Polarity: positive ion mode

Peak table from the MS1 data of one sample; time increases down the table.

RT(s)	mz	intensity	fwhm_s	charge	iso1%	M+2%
1013	583.599	3.4e1	7	-	-	-
1014	618.587	8.3e1	18	-	-	-
1014	576.544	5.6e1	9	-	-	-
1014	617.576	5.6e1	5	-	-	-
1014	688.657	5.6e1	16	-	-	-
1014	700.655	4.9e1	3	1	61	-
1014	642.590	4.2e1	5	-	-	-
1014	712.669	2.7e1	7	-	-	-
1014	304.977	2.6e1	7	-	-	-
1014	559.482	2.4e1	8	-	-	-
1014	621.602	7.5e1	10	-	-	-
1014	580.573	6.8e1	9	-	-	-
1014	616.566	6.1e1	7	-	-	-
1014	226.952	5.9e1	16	-	-	-
1014	649.633	5.3e1	7	-	-	-
1014	591.562	4.7e1	5	-	-	-
1014	628.570	4.1e1	19	-	-	-
1014	718.693	3.9e1	10	-	-	-
1014	627.551	3.2e1	4	-	-	-
1014	182.192	2.7e1	6	-	-	-
1014	653.572	2.5e1	5	-	-	-
1015	634.623	8.2e1	7	-	-	-
1015	620.602	7.8e1	9	-	-	-
1015	646.610	7.0e1	4	-	-	-
1015	552.546	6.3e1	19	1	49	-
1015	607.585	5.4e1	8	-	-	-
1015	666.660	5.1e1	5	-	-	-
1015	574.523	4.1e1	5	-	-	-
1015	524.511	3.9e1	4	-	-	-
1015	663.657	3.8e1	4	-	-	-
1015	677.665	3.8e1	11	-	-	-
1015	561.507	3.6e1	6	-	-	-
1015	657.605	3.4e1	5	-	-	-
1015	496.484	2.6e1	5	-	-	-
1015	568.572	6.1e1	10	-	-	-
1015	588.545	5.0e1	10	-	-	-
1015	688.668	4.6e1	4	1	54	-
1015	595.599	4.4e1	3	-	-	-
1015	663.639	4.2e1	6	-	-	-
1015	577.548	4.1e1	10	-	-	-
1015	601.543	3.9e1	5	-	-	-
1015	524.517	3.9e1	5	-	-	-
1015	642.582	3.6e1	5	-	-	-
1015	730.703	3.4e1	5	-	-	-
1015	612.553	3.2e1	6	-	-	-
1015	752.717	3.1e1	6	-	-	-
1015	430.909	3.0e1	6	-	-	-
1015	711.651	3.0e1	6	-	-	-
1015	748.748	2.3e1	3	-	-	-
1016	664.652	7.3e1	8	-	-	-
1016	661.639	5.5e1	6	-	-	-
1016	540.543	4.2e1	7	-	-	-
1016	551.526	3.2e1	7	-	-	-
1016	758.708	3.1e1	3	-	-	-
1016	683.609	2.7e1	6	-	-	-
1016	555.568	2.5e1	14	-	-	-
1016	265.963	5.3e1	3	-	-	-
1016	609.606	5.1e1	17	-	-	-
1016	158.965	5.0e1	23	-	-	-
1016	645.607	4.2e1	5	-	-	-
1016	673.629	3.9e1	6	-	-	-
1016	560.506	3.5e1	5	-	-	-
1016	671.615	3.3e1	6	-	-	-
1016	665.673	3.3e1	4	-	-	-
1016	627.557	3.1e1	4	-	-	-
1016	537.508	2.3e1	6	-	-	-
1016	599.512	2.3e1	9	-	-	-
1017	659.628	3.4e1	4	-	-	-
1017	569.568	3.1e1	5	-	-	-
1017	570.481	2.3e1	4	-	-	-
1017	597.592	3.1e1	4	-	-	-
1017	931.496	2.9e1	3	1	69	-
1017	626.646	2.2e1	6	-	-	-
1018	952.599	7.9e1	3	-	-	-
1018	146.983	3.2e1	11	-	-	-
1018	952.583	8.2e1	4	-	-	-
1018	515.368	2.5e1	6	-	-	-
1019	1027.564	8.2e1	4	-	-	-
1019	975.555	7.5e1	8	-	-	-
1019	341.796	5.4e1	3	-	-	-
1019	375.306	2.9e1	4	-	-	-
1019	775.551	2.5e1	5	-	-	-
1019	337.885	6.4e1	4	-	-	-
1019	211.169	3.8e1	5	-	-	-
1019	249.172	2.9e1	5	-	-	-
1019	221.178	2.5e1	3	-	-	-
1020	392.310	8.3e1	4	-	-	-
1020	254.245	8.2e1	4	-	-	-
1020	240.231	8.0e1	3	-	-	-
1020	268.263	7.4e1	4	-	-	-
1020	282.277	7.2e1	4	-	-	-
1020	342.181	6.3e1	4	-	-	-
1020	1896.153	5.9e1	4	1	117	95
1020	212.198	5.0e1	3	-	-	-
1020	431.329	4.5e1	4	-	-	-
1020	175.148	3.9e1	5	-	-	-
1020	184.170	2.9e1	3	-	-	-
1020	209.159	2.9e1	5	-	-	-
1020	284.183	8.6e1	3	-	-	-
1020	193.160	5.9e1	5	-	-	-
